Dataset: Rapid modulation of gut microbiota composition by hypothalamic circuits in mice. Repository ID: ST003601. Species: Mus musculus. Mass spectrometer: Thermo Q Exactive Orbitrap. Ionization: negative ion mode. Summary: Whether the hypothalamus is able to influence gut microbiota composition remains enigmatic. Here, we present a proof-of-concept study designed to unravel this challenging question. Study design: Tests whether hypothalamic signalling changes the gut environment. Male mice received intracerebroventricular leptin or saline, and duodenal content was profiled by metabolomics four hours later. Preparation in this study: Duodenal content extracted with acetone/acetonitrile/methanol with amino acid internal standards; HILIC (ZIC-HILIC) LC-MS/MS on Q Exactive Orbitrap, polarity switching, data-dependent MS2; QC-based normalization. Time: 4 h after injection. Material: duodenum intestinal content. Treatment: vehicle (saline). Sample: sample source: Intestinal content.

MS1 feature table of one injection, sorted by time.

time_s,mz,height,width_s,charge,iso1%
728,309.280,5.0e4,55,-,-
728,82.947,3.7e4,16,-,-
728,165.057,3.1e4,39,-,-
731,128.961,4.0e5,97,-,-
731,68.996,3.6e5,19,-,-
731,361.173,3.1e5,13,-,-
731,566.278,2.5e5,13,-,-
731,347.158,1.9e5,13,-,-
731,182.983,1.3e5,22,-,-
731,83.026,1.2e5,87,-,-
731,299.259,1.1e5,26,-,-
731,333.060,1.1e5,10,-,-
731,226.997,1.1e5,32,-,-
731,130.959,6.8e4,39,-,-
731,99.010,5.3e4,29,-,-
731,84.952,4.0e4,26,-,-
731,224.042,2.9e4,32,-,-
735,248.960,2.6e5,26,-,-
735,290.136,2.1e5,19,-,-
735,229.012,1.3e5,22,-,-
735,66.010,1.3e5,55,-,-
735,174.003,9.0e4,35,-,-
735,98.950,7.3e4,51,-,-
735,324.120,7.3e4,13,-,-
735,140.037,6.5e4,173,-,-
735,126.021,6.4e4,29,-,-
735,88.005,6.1e4,35,-,-
735,178.978,4.9e4,84,-,-
735,280.029,4.5e4,16,-,-
735,185.013,4.0e4,26,-,-
738,359.169,6.4e5,13,-,-
738,216.099,6.0e5,13,-,-
738,214.049,1.9e5,16,-,-
738,251.107,8.6e4,13,-,-
738,418.195,6.7e4,19,-,-
738,167.998,6.3e4,16,-,-
738,215.140,5.2e4,19,-,-
738,311.223,5.2e4,180,-,-
738,73.030,5.1e4,100,-,-
738,181.038,4.8e4,74,-,-
738,115.016,4.1e4,61,-,-
738,162.078,3.6e4,29,-,-
741,202.084,8.6e5,13,-,-
741,247.094,5.6e5,13,-,-
741,347.040,2.4e5,16,-,-
741,317.147,2.1e5,13,-,-
741,318.131,5.8e4,22,-,-
741,126.906,3.8e4,26,-,-
741,313.098,3.6e4,39,-,-
741,138.032,3.4e4,39,-,-
744,130.063,1.8e5,22,-,-
744,172.959,1.6e5,29,-,-
744,182.981,8.5e4,51,-,-
744,119.948,7.7e4,22,-,-
744,243.171,6.0e4,58,-,-
744,197.964,4.6e4,19,-,-
744,192.068,4.1e4,61,-,-
744,264.935,3.8e4,19,-,-
744,423.236,3.0e4,16,-,-
744,173.083,2.8e4,19,-,-
747,91.028,3.9e5,55,-,-
747,68.996,3.8e5,23,-,-
747,246.110,1.9e5,13,-,-
747,203.068,1.7e5,29,-,-
747,235.954,1.4e5,32,-,-
747,188.983,1.0e5,20,-,-
747,142.983,8.5e4,42,-,-
747,208.935,7.9e4,29,-,-
747,185.058,4.8e4,87,-,-
747,389.246,4.3e4,22,-,-
751,238.068,3.0e5,13,-,-
751,243.060,1.4e5,13,-,-
751,404.179,1.4e5,13,-,-
751,358.173,5.9e4,19,-,-
751,391.184,4.3e4,13,-,-
751,116.909,2.9e4,29,-,-
754,90.980,3.8e5,23,-,-
754,210.066,3.3e5,10,-,-
754,300.049,3.3e5,16,-,-
754,331.126,8.6e4,13,-,-
754,205.036,4.3e4,141,-,-
754,118.905,3.9e4,42,-,-
754,82.947,3.3e4,23,-,-
754,121.006,3.2e4,58,-,-
757,90.981,4.0e5,36,-,-
757,304.115,1.6e5,20,-,-
757,496.324,1.3e5,23,1,35
757,118.024,4.8e4,81,-,-
757,135.052,3.3e4,80,-,-
760,177.983,2.3e5,16,-,-
760,160.063,6.3e4,42,-,-
760,115.041,5.2e4,103,-,-
760,227.141,4.5e4,64,-,-
760,213.125,3.9e4,39,-,-
760,235.927,3.4e4,45,-,-
760,184.073,3.2e4,32,-,-
764,282.036,9.1e5,13,-,-
764,135.033,5.8e5,93,-,-
764,246.110,4.5e5,16,-,-
764,301.017,4.2e5,10,-,-
764,78.958,4.1e5,20,-,-
764,140.013,3.1e5,16,-,-
764,182.998,1.3e5,58,-,-
764,432.174,1.1e5,13,-,-
764,286.106,8.9e4,23,-,-
764,152.997,8.5e4,10,-,-
764,271.228,6.1e4,119,-,-
764,134.001,4.2e4,283,-,-
767,451.267,2.1e5,16,-,-
767,90.983,1.5e5,19,-,-
767,487.215,1.4e5,16,-,-
767,90.986,5.1e4,55,-,-
767,160.041,4.3e4,16,-,-
770,115.005,4.8e5,61,-,-
770,312.026,4.2e5,10,-,-
770,274.104,3.4e5,16,-,-
770,295.090,1.8e5,16,-,-
770,96.010,7.6e4,80,-,-
770,233.930,7.1e4,42,-,-
770,304.236,5.3e4,74,-,-
770,160.045,5.3e4,151,-,-
770,315.131,3.2e4,13,-,-
770,69.009,3.1e4,26,-,-
770,133.057,2.6e4,16,-,-
773,142.976,7.9e5,22,-,-
773,159.966,3.1e5,22,-,-
773,232.932,2.2e5,48,-,-
773,187.943,1.8e5,55,-,-
773,174.948,1.6e5,22,-,-
773,166.995,1.5e5,369,-,-
773,169.052,1.2e5,84,-,-
773,207.015,1.2e5,16,-,-
773,78.959,1.2e5,26,-,-
773,572.081,7.7e4,19,-,-
773,249.942,6.4e4,29,-,-
773,172.099,4.6e4,84,-,-
773,138.032,4.6e4,22,-,-
773,168.982,4.3e4,45,-,-
773,236.005,3.4e4,29,-,-
773,267.072,3.1e4,32,-,-
773,314.242,2.8e4,49,-,-
773,161.010,2.8e4,22,-,-
777,175.073,8.6e5,13,-,-
777,135.031,6.2e5,58,-,-
777,164.958,5.9e5,32,-,-
777,194.947,5.5e5,16,-,-
777,216.929,2.4e5,22,-,-
777,301.131,2.4e5,16,-,-
777,134.866,2.0e5,38,-,-
777,71.014,2.0e5,55,-,-
777,176.937,1.2e5,16,-,-
777,232.945,1.1e5,29,-,-
777,333.142,9.5e4,29,-,-
777,260.089,7.4e4,29,-,-
777,191.021,7.0e4,87,-,-
777,132.948,6.9e4,22,-,-
777,88.989,6.8e4,16,-,-
777,334.126,6.8e4,42,-,-
777,192.035,6.3e4,35,-,-
777,238.021,6.2e4,29,-,-
777,397.260,5.9e4,202,-,-
777,99.009,5.3e4,26,-,-
777,139.005,3.6e4,68,-,-
780,86.000,3.0e5,90,-,-
780,268.079,2.2e5,22,-,-
780,303.131,1.7e5,13,-,-
780,161.058,1.6e5,10,-,-
780,303.060,1.3e5,16,-,-
780,82.955,5.9e4,29,-,-
780,180.932,5.4e4,29,-,-
780,361.136,4.2e4,13,-,-
780,153.032,3.6e4,71,-,-
780,127.005,3.4e4,35,-,-
780,62.985,3.2e4,77,-,-
780,186.935,3.1e4,32,-,-
783,131.047,9.8e5,13,-,-
783,245.984,9.3e5,61,-,-
783,175.026,4.6e5,35,1,7
783,276.120,2.9e5,26,-,-
783,254.015,1.4e5,32,-,-
783,181.948,1.3e5,29,-,-
783,147.031,1.1e5,106,-,-
783,339.116,1.0e5,22,-,-
783,226.997,8.3e4,29,-,-
783,133.020,7.3e4,39,-,-
783,154.929,6.0e4,29,-,-
783,103.005,5.6e4,77,-,-
783,224.042,4.0e4,19,-,-
783,107.995,3.8e4,26,-,-
783,424.279,3.5e4,26,-,-
786,132.869,4.3e5,35,-,-
786,233.078,3.5e5,13,-,-
786,248.922,1.8e5,32,-,-
786,182.997,1.2e5,112,-,-
786,229.938,9.3e4,38,-,-
786,248.960,5.6e4,19,-,-
786,112.042,5.6e4,26,-,-
786,233.936,5.2e4,52,-,-
786,437.252,4.7e4,29,-,-
786,91.097,4.0e4,90,-,-
786,220.963,3.8e4,71,-,-
786,143.000,3.2e4,32,-,-
786,135.046,2.2e4,22,-,-
789,333.059,1.8e5,13,-,-
789,183.005,5.8e4,26,-,-
793,246.110,8.4e5,13,-,-
793,130.089,7.4e5,13,-,-
793,88.041,2.1e5,13,-,-
793,116.073,1.6e5,16,-,-
793,74.025,1.2e5,93,-,-
793,274.104,1.1e5,13,-,-
793,146.029,1.1e5,135,-,-
793,157.013,8.3e4,26,-,-
793,203.937,7.5e4,35,-,-
793,265.079,6.5e4,13,-,-
793,142.983,5.5e4,16,-,-
793,63.993,5.4e4,48,-,-
793,174.014,3.6e4,74,-,-
793,165.057,3.4e4,48,-,-
796,146.967,9.7e5,22,-,-
796,330.142,4.2e5,10,-,-
796,202.084,3.9e5,16,-,-
796,129.977,1.6e5,29,-,-
796,182.982,1.3e5,26,-,-
796,235.954,1.3e5,26,-,-
796,390.163,8.3e4,16,-,-
796,102.958,8.1e4,26,-,-
796,514.284,5.9e4,87,-,-
799,306.131,4.5e5,13,-,-
799,68.996,3.8e5,38,-,-
799,371.267,9.0e4,35,-,-
799,246.988,4.1e4,29,-,-
799,450.286,3.1e4,29,-,-
799,194.925,2.8e4,32,-,-
802,273.020,5.1e5,29,-,-
802,258.038,3.3e5,10,-,-
802,255.010,8.1e4,22,-,-
802,188.113,2.4e4,25,-,-
805,161.058,5.3e5,13,-,-
805,370.089,3.6e5,19,-,-
805,319.091,2.6e5,19,-,-
805,294.069,1.8e5,16,-,-
805,354.073,1.7e5,16,-,-
805,346.127,8.4e4,13,-,-
805,94.012,7.3e4,180,-,-
805,386.062,4.5e4,16,-,-
809,292.072,6.0e5,16,-,-
809,816.309,4.2e5,13,-,-
809,75.527,2.9e5,13,-,-
809,78.958,1.6e5,13,-,-
809,447.093,1.2e5,13,-,-
809,168.044,7.7e4,13,-,-
809,134.051,2.8e4,29,-,-
812,643.137,2.4e5,13,-,-
815,296.982,7.6e4,38,-,-
818,68.996,2.9e5,16,-,-
818,262.104,2.3e5,13,-,-
818,138.986,1.4e5,13,-,-
818,288.084,1.2e5,19,-,-
818,408.015,8.2e4,19,-,-
821,273.120,5.6e5,13,-,-
821,202.084,2.1e5,13,-,-
821,628.058,1.2e5,13,-,-
821,454.304,5.4e4,19,-,-
824,287.001,2.4e5,13,-,-
824,322.045,2.0e5,13,-,-
824,608.041,9.7e4,16,-,-
824,207.015,6.8e4,13,-,-
824,116.930,5.7e4,51,-,-
824,424.279,4.1e4,116,-,-
828,259.105,8.4e5,13,1,6
828,322.101,2.7e5,10,-,-
828,281.074,1.8e5,13,-,-
828,182.981,1.3e5,19,-,-
828,229.938,8.6e4,55,-,-
828,228.982,8.2e4,26,-,-
828,327.093,5.7e4,19,-,-
828,319.126,5.5e4,16,-,-
828,188.983,5.0e4,45,-,-
828,114.991,4.5e4,71,-,-
828,227.141,4.4e4,26,-,-
828,159.062,4.0e4,109,-,-
828,215.140,3.7e4,64,-,-
828,162.983,3.7e4,48,-,-
828,160.042,2.9e4,45,-,-
828,69.009,2.9e4,51,-,-
828,156.068,2.8e4,16,-,-
828,328.236,2.6e4,23,-,-
831,135.032,5.7e5,23,-,-
831,175.026,3.6e5,51,-,-
831,248.922,2.3e5,51,-,-
831,289.116,1.8e5,13,-,-
831,169.052,1.1e5,58,-,-
831,435.236,1.1e5,16,-,-
831,91.015,1.1e5,23,-,-
831,159.966,6.6e4,48,-,-
831,153.032,5.6e4,58,-,-
831,450.286,4.4e4,39,-,-
831,467.302,4.1e4,29,-,-
831,255.029,3.7e4,26,-,-
831,78.959,3.7e4,86,-,-
831,245.947,3.3e4,23,-,-
831,127.053,2.8e4,58,-,-
831,308.098,2.7e4,23,-,-
834,188.069,2.8e5,13,-,-
834,134.866,1.9e5,45,-,-
834,329.012,1.9e5,13,-,-
834,233.930,5.9e4,48,-,-
834,221.903,5.6e4,42,-,-
834,82.955,5.3e4,48,-,-
834,163.041,4.8e4,77,-,-
834,154.929,4.5e4,35,-,-
834,124.009,4.0e4,32,-,-
834,88.005,3.6e4,61,-,-
834,145.015,3.6e4,39,-,-
834,115.016,3.3e4,36,-,-
834,183.056,3.2e4,116,-,-
834,144.925,2.9e4,45,-,-
834,166.016,2.8e4,29,-,-
834,137.106,2.8e4,23,-,-
837,292.115,4.6e5,16,1,10
837,91.027,3.7e5,23,-,-
837,295.089,3.0e5,13,-,-
837,254.063,2.5e5,13,-,-
837,140.013,1.7e5,51,-,-
837,431.190,1.4e5,13,-,-
837,66.010,1.1e5,58,-,-
837,355.111,7.0e4,23,-,-
837,218.042,4.5e4,39,-,-
837,144.993,4.4e4,67,-,-
837,94.973,4.4e4,32,-,-
837,238.021,4.0e4,35,-,-
837,451.270,2.3e4,23,-,-
841,132.869,3.9e5,45,-,-
841,136.864,1.0e5,42,-,-
841,338.183,8.7e4,13,-,-
841,157.977,8.6e4,42,-,-
841,217.992,7.5e4,35,-,-
841,420.174,6.6e4,16,-,-
841,248.960,5.7e4,39,-,-
841,129.032,4.3e4,29,-,-
841,258.916,4.2e4,45,-,-
841,164.029,4.0e4,19,-,-
841,233.936,3.5e4,19,-,-
841,121.006,3.1e4,35,-,-
841,165.032,2.8e4,36,-,-
844,245.089,2.7e5,13,-,-
844,130.959,7.1e4,45,-,-
844,333.142,5.7e4,32,-,-
844,107.995,5.6e4,39,-,-
844,194.925,4.0e4,39,-,-
844,249.942,3.7e4,55,-,-
844,389.247,2.6e4,32,-,-
847,349.137,8.3e4,29,-,-
847,112.042,3.8e4,23,-,-
847,135.052,3.7e4,39,-,-
847,90.934,2.9e4,32,-,-
850,218.079,7.5e5,13,-,-
850,116.037,2.2e5,13,-,-
850,142.052,1.6e5,45,-,-
850,187.099,1.3e5,16,-,-
850,124.042,1.0e5,282,-,-
850,119.036,9.9e4,135,-,-
850,319.126,9.7e4,16,-,-
850,125.026,9.5e4,32,-,-
850,361.192,9.0e4,10,-,-
850,453.286,6.2e4,128,-,-
850,243.171,5.8e4,74,-,-
850,172.099,5.7e4,64,-,-
850,173.083,5.0e4,45,-,-
850,217.120,4.9e4,83,-,-
850,192.067,4.8e4,93,-,-
850,160.063,4.8e4,39,-,-
850,139.005,4.6e4,51,-,-
850,156.068,4.2e4,26,-,-
850,236.005,3.9e4,45,-,-
850,146.066,3.6e4,48,-,-
853,91.028,4.0e5,45,-,-
853,68.996,4.0e5,32,-,-
853,102.021,2.0e5,26,-,-
853,182.998,1.2e5,87,-,-
853,229.006,9.4e4,42,-,-
853,174.042,4.7e4,119,-,-
853,207.919,4.4e4,29,-,-
853,396.189,3.9e4,23,-,-
853,271.227,3.3e4,41,-,-
853,158.848,3.1e4,19,-,-
853,154.052,2.3e4,16,-,-
857,86.000,3.4e5,58,-,-
857,114.934,1.7e5,13,-,-
857,157.013,1.3e5,19,-,-
857,180.974,1.2e5,45,-,-
857,376.147,8.5e4,16,-,-
857,135.972,8.0e4,48,-,-
857,226.997,8.0e4,45,-,-
857,565.049,5.9e4,13,-,-
857,181.948,5.6e4,45,-,-
857,63.993,4.9e4,48,-,-
857,118.905,4.7e4,48,-,-
857,232.945,3.4e4,32,-,-
